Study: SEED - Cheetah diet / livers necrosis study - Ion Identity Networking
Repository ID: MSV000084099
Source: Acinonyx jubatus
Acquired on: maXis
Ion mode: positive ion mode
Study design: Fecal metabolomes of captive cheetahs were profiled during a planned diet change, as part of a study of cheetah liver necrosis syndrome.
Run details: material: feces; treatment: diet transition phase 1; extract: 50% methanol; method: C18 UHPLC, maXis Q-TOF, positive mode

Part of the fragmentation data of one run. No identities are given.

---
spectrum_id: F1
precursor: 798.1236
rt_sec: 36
peaks:
  177.1025: 999
  160.0762: 906
  178.1059: 146
  161.0800: 108
  159.0917: 106
  132.0791: 51
  622.0300: 41
  132.0437: 32

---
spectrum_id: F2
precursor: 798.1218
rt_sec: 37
peaks:
  159.0920: 999
  177.1016: 785
  160.0768: 724
  622.0266: 82
  161.0813: 79
  132.0816: 44
  178.1056: 40
  115.0521: 35
  148.0744: 31
  623.0181: 31

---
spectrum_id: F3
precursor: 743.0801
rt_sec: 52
peaks:
  622.0285: 999
  644.0112: 208
  105.0702: 150
  623.0312: 131
  122.0954: 103
  645.0160: 43

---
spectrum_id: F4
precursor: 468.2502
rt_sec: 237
peaks:
  344.1728: 999
  343.1652: 218
  345.1768: 197
  285.1615: 192
  465.2726: 118
  241.1294: 113
  468.2482: 108
  286.1663: 47
  466.2770: 47
  170.0913: 41
  197.1414: 34

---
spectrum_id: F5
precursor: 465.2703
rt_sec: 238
peaks:
  344.1730: 999
  465.2720: 207
  343.1670: 197
  285.1589: 165
  241.1310: 159
  345.1775: 135
  170.0925: 100
  224.1038: 46
  109.0763: 44
  197.1402: 32
  242.1299: 30

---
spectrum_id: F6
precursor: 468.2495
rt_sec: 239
peaks:
  344.1736: 999
  345.1749: 216
  343.1660: 188
  468.2466: 121
  285.1608: 116
  271.1471: 57
  286.1631: 47
  120.0833: 46
  150.0528: 40
  180.1029: 31
  465.2664: 31

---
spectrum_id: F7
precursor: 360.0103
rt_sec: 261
peaks:
  234.1113: 999
  174.0919: 188
  235.1145: 141
  146.0943: 100
  206.1169: 97
  192.1022: 83
  236.1179: 66
  124.0776: 55
  110.0618: 49
  193.1056: 45
  159.1138: 41
  121.1003: 39
  107.0857: 39
  219.0934: 36
  207.1176: 35

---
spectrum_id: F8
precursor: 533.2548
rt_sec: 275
peaks:
  409.1794: 999
  410.1830: 308
  533.2548: 157
  411.1841: 50

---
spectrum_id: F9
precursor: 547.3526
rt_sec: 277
peaks:
  547.3536: 999
  297.1590: 231
  298.1618: 51
  545.3691: 35
  421.2326: 33
  545.3138: 29
  388.2856: 21
  419.1289: 16

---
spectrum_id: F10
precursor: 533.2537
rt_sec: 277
peaks:
  409.1784: 999
  410.1815: 305
  533.2557: 133
  142.9387: 47
  411.1856: 37
  481.2511: 35

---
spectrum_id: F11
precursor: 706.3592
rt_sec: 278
peaks:
  458.2081: 999
  706.3594: 773
  459.2134: 350
  582.2849: 80
  460.2143: 65
  583.2889: 33

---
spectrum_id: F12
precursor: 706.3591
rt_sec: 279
peaks:
  458.2080: 999
  706.3607: 518
  459.2118: 339
  582.2849: 93
  460.2151: 67

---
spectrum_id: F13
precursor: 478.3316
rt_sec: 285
peaks:
  478.3317: 999
  453.2153: 125
  435.2055: 110
  389.1980: 104
  390.1989: 51
  471.2288: 47

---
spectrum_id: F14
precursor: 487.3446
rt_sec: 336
peaks:
  487.3430: 999
  465.2531: 264
  447.2420: 225
  429.2300: 131
  469.3329: 94
  355.2621: 84
  451.3209: 84
  265.1475: 81
  423.3157: 75
  466.2567: 74
  452.3201: 67
  470.3301: 67
  163.1112: 61
  409.1773: 54
  449.2400: 48
  245.1883: 46

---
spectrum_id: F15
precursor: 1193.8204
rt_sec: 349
peaks:
  413.2671: 999
  414.2706: 254
  803.5424: 128
  804.5463: 69
  415.2734: 39
  431.2782: 32

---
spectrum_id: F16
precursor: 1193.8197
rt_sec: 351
peaks:
  413.2666: 999
  411.2527: 438
  414.2689: 285
  412.2560: 177
  803.5372: 126
  802.4955: 115
  802.5403: 98
  801.5372: 79
  415.2748: 72
  431.2748: 55
  804.5497: 51
  622.8625: 46
  815.4668: 44
  614.3680: 42
  371.2592: 40
  630.3345: 40

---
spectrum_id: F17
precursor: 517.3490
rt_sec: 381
peaks:
  517.3472: 999
  515.3353: 276
  489.2902: 48

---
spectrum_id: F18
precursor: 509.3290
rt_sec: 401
peaks:
  245.0486: 999
  165.0912: 803
  489.2864: 242
  205.1217: 228
  285.0811: 172
  246.0505: 132
  166.0944: 111
  455.3126: 79
  471.2733: 72
  149.0946: 57
  247.0423: 56
  206.1257: 48
  477.2977: 47
  188.1171: 33
  286.0851: 33
  490.3005: 32
  80.9491: 31
  97.1014: 30

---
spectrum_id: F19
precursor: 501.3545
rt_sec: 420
peaks:
  501.3551: 999
  499.3395: 827

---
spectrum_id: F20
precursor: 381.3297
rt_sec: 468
peaks:
  381.3305: 999
  363.3187: 184
  129.0482: 175
  145.0428: 153
  303.1866: 61
  111.0378: 57
  127.0313: 57
  365.2910: 51
  364.3222: 48

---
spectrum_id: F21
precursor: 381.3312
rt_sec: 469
peaks:
  381.3294: 999
  129.0487: 214
  363.3175: 207
  145.0441: 166
  111.0373: 127
  127.0319: 62
  365.3010: 55
  113.0164: 50
  366.3080: 44
  347.2904: 44
  131.0447: 36

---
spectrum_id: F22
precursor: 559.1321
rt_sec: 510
peaks:
  559.1301: 999
  357.0677: 46
  358.0650: 44
  301.0569: 42
  356.0721: 23
  359.0583: 22
  223.0589: 21
  287.0092: 21
  227.0457: 20
  299.0591: 19
  283.2644: 18
  281.0510: 17
  301.2104: 16
  226.0515: 16
  355.0720: 16
  284.8127: 14

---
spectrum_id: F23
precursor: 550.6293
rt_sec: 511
peaks:
  550.6287: 999
  355.0705: 209
  299.0625: 181
  225.0428: 109
  285.0115: 94
  223.0640: 81
  281.0490: 51
  267.0007: 48
  311.2927: 39
  199.1319: 32
  356.0688: 32
  371.0992: 26
  298.3516: 20
  286.0061: 17

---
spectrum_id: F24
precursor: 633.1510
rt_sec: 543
peaks:
  633.1501: 999
  357.0690: 75
  355.0718: 31
  223.0659: 29
  283.2630: 25
  283.0519: 23
  225.0497: 23
  300.0615: 21
  311.2941: 21
  287.0047: 20
  358.0705: 19
  266.9994: 19
  299.0727: 18
  224.0634: 18
  359.0695: 15
  285.0121: 15
  301.0614: 15
  167.0550: 14
  631.5768: 13
  356.0718: 13
  359.0302: 13
  361.0273: 13
  373.1061: 11
  184.8880: 11
  286.0110: 11
  431.0830: 10
  149.0480: 9
  329.2440: 9
  281.0511: 8
  372.0930: 7
  631.3962: 7
  269.0026: 7
  357.0277: 7

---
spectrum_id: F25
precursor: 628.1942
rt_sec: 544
peaks:
  355.0703: 999
  223.0643: 586
  285.0111: 444
  356.0724: 388
  299.0619: 380
  359.0307: 220
  357.0690: 217
  225.0436: 200
  266.9991: 191
  371.1007: 187
  281.0530: 161
  341.0203: 120
  300.0620: 100
  224.0627: 98
  73.0464: 93
  372.1041: 84
  360.0273: 81
  358.0717: 80
  429.0856: 77
  207.0319: 75
  297.0810: 74
  149.0464: 66
  373.0859: 64
  286.0081: 61
  287.0082: 59
  227.0422: 43
  342.0215: 43
  298.0853: 43
  226.0446: 42
  361.0248: 40
  301.0601: 39
  168.0565: 35
  282.0460: 31
  342.9958: 30

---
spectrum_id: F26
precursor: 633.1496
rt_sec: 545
peaks:
  633.1505: 999
  357.0675: 85
  355.0704: 58
  311.2964: 51
  283.2636: 40
  287.0041: 39
  285.0064: 31
  356.0657: 28
  299.0613: 28
  223.0626: 26
  301.0655: 24
  133.0868: 22
  358.0629: 22
  361.0243: 22
  73.0456: 21
  371.1030: 20
  224.0562: 17
  225.0549: 16
  281.0522: 16

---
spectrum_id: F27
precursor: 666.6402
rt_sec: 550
peaks:
  311.2946: 999
  312.2985: 361
  666.6401: 324
  309.2786: 201
  283.2643: 130
  137.0098: 80
  284.8176: 69
  391.3016: 62
  171.0129: 61
  80.9484: 53

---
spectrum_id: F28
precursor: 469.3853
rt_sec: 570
peaks:
  469.3871: 999
  166.1213: 99
  184.8893: 75
  284.3305: 67

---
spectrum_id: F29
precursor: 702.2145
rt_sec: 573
peaks:
  355.0707: 999
  223.0643: 673
  359.0275: 402
  299.0609: 384
  285.0075: 335
  356.0748: 309
  281.0522: 296
  371.1010: 293
  429.0871: 277
  357.0679: 249
  341.0162: 231
  360.0265: 201
  225.0443: 164
  267.0005: 149
  445.1195: 123
  297.0810: 107
  149.0451: 101
  300.0655: 100
  372.1030: 95
  301.0579: 94
  431.0899: 94
  361.0266: 87
  73.0476: 83
  224.0661: 82
  373.0926: 81
  430.0850: 79
  342.0185: 76
  282.0533: 74
  167.0540: 65
  283.0543: 62
  374.1013: 61
  286.0050: 60
  446.1250: 58
  358.0656: 49
  184.8910: 40
  287.0083: 40

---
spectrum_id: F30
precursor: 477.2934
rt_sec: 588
peaks:
  253.0424: 999
  309.1050: 673
  365.1681: 632
  254.0455: 176
  310.1137: 109
  366.1691: 92
  91.0537: 84
  461.2617: 81
  271.0533: 74
  147.1150: 69
  105.0695: 61
  474.3514: 60
  171.0152: 56
  436.4554: 53
  462.2681: 45
  92.0591: 43
  363.1814: 43
  421.2301: 43
  251.0489: 43
  327.1136: 42

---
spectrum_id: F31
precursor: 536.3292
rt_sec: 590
peaks:
  282.2792: 999
  365.1692: 221
  309.1039: 196
  299.3050: 169
  283.2827: 169
  281.2938: 120
  300.3060: 106
  253.0409: 98
  421.2214: 91
  381.8033: 75
  318.7939: 74
  363.7902: 68
  499.2767: 62
  82.9448: 49
  426.7920: 49
  489.8128: 41
  354.8119: 41

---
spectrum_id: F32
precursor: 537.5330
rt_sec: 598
peaks:
  282.2805: 999
  299.3092: 225
  283.2831: 185
  281.2963: 167
  363.7845: 69
  426.7991: 68
  300.3090: 59
  381.8069: 58
  371.1588: 55
  499.2675: 53
  336.8063: 50
  309.1021: 47
  256.2604: 43
  365.1811: 42
  266.9963: 41
  310.3125: 39
  453.7829: 36
  489.8073: 35
  285.0089: 34
  355.0700: 34

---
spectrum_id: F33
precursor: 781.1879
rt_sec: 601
peaks:
  781.1868: 999
  355.0682: 103
  357.0676: 81
  356.0701: 80
  373.0981: 45
  223.0620: 39
  299.0634: 37
  301.0626: 33
  361.0328: 30
  224.0642: 29
  281.0490: 27
  285.0108: 27
  343.0170: 26
  360.0289: 26
  266.9996: 24
  431.0840: 22
  300.0583: 20
  358.0645: 19
  416.0388: 18
  298.0879: 17
  282.0474: 17
  371.1009: 17
  225.0529: 16
  359.0289: 16
  372.0985: 15
  362.0255: 15
  446.1180: 15
  374.0949: 14
  447.1161: 14
  430.0954: 14
  342.0225: 14
  429.0887: 11
  342.7729: 11
  286.0113: 11
  287.0042: 10
  267.9979: 10

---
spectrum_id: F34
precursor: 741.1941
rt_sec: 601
peaks:
  299.0619: 999
  281.0526: 638
  359.0303: 590
  149.0449: 450
  415.0364: 443
  167.0553: 378
  239.0965: 370
  300.0602: 338
  225.0430: 316
  341.0191: 309
  221.0846: 268
  147.0660: 257
  301.0616: 210
  360.0318: 204
  355.0677: 191
  282.0526: 166
  416.0380: 154
  429.0929: 144
  361.0265: 143
  285.0125: 139
  344.9793: 136
  73.0479: 135
  266.9991: 116
  503.1091: 106
  343.0143: 103
  431.0870: 95
  417.0305: 92
  240.0968: 88
  342.0218: 88
  207.0357: 86
  222.0862: 80
  326.9692: 75
  283.0469: 69
  226.0468: 67
  324.9908: 64
  356.0681: 64

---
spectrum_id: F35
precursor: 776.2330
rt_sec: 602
peaks:
  355.0717: 999
  299.0625: 559
  356.0728: 416
  371.1028: 289
  359.0287: 274
  285.0082: 243
  357.0702: 236
  223.0626: 225
  225.0441: 183
  281.0540: 171
  341.0179: 151
  429.0870: 147
  149.0442: 114
  360.0294: 107
  430.0907: 107
  373.0911: 101
  297.0854: 95
  445.1223: 92
  224.0657: 91
  372.1048: 91
  446.1201: 86
  431.0895: 76
  301.0569: 73
  73.0457: 72
  415.0383: 64
  300.0701: 61
  286.0112: 58
  167.0535: 56
  282.0468: 54
  287.0048: 54
  361.0296: 52
  226.0393: 51
  266.9941: 50
  342.0201: 50
  283.0497: 46
  207.0318: 44

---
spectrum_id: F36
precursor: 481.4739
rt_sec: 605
peaks:
  282.2793: 999
  226.2178: 726
  283.2849: 167
  227.2203: 164
  225.2316: 160
  243.2450: 127
  281.2937: 114
  299.3069: 102
  310.3086: 74
  198.1857: 63
  199.1882: 34

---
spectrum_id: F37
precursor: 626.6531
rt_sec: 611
peaks:
  623.0301: 999
  624.0337: 865
  541.0085: 216
  625.0330: 179
  478.9914: 113
  190.9005: 88
  477.9931: 76
  559.0221: 68
  542.0212: 56
  311.2906: 55
  80.9492: 52
  558.0071: 51
  226.9719: 51
  297.2700: 50
  560.0236: 49

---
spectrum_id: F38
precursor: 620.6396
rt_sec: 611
peaks:
  540.0057: 999
  477.9883: 386
  475.9939: 302
  558.0178: 289
  393.9716: 234
  455.9850: 186
  413.9758: 140
  541.0123: 131
  331.9554: 122
  415.9750: 117
  351.9611: 94
  289.9445: 90
  269.9370: 71
  125.9919: 59
  457.9800: 55
  333.9495: 55
  395.9661: 54
  291.9376: 54
  559.0237: 53
  373.9656: 52
  411.9842: 52
  391.9754: 46
  353.9563: 46
  349.9629: 40
  456.9900: 35
  311.9458: 34
  519.9965: 34
  186.9635: 33

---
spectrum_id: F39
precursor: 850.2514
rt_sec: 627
peaks:
  355.0714: 999
  371.0998: 475
  356.0701: 378
  299.0616: 367
  223.0635: 323
  429.0894: 261
  359.0256: 235
  357.0665: 219
  445.1165: 203
  281.0506: 195
  285.0116: 173
  297.0852: 141
  372.1019: 137
  430.0868: 107
  341.0169: 101
  431.0907: 76
  266.9974: 70
  225.0424: 68
  360.0327: 66
  342.0204: 64
  361.0299: 63
  446.1267: 63
  282.0503: 61
  447.1123: 60
  415.0345: 55
  149.0470: 54
  373.0842: 52
  239.0945: 49
  300.0641: 46
  301.0629: 44
  286.0073: 42
  503.1129: 38
  224.0630: 37
  358.0668: 34
  504.1043: 33
  298.0830: 31

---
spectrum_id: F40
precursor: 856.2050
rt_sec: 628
peaks:
  856.2076: 999
  357.0685: 209
  355.0703: 195
  356.0714: 128
  299.0606: 85
  358.0689: 79
  372.1038: 75
  359.0291: 70
  223.0647: 67
  301.0603: 55
  361.0275: 52
  431.0869: 51
  300.0615: 50
  373.0984: 50
  359.0732: 50
  281.0483: 48
  374.1015: 46
  225.0558: 44
  266.9978: 40
  371.1056: 39
  433.0811: 36
  149.0464: 35
  221.0854: 33
  360.0214: 33
  429.0848: 32
  285.0134: 30
  302.0642: 29
  445.1284: 27
  282.0493: 26
  287.0025: 24
  190.8973: 23
  342.0205: 23
  298.0829: 22
  73.0458: 22
  362.0257: 21
  286.0089: 21
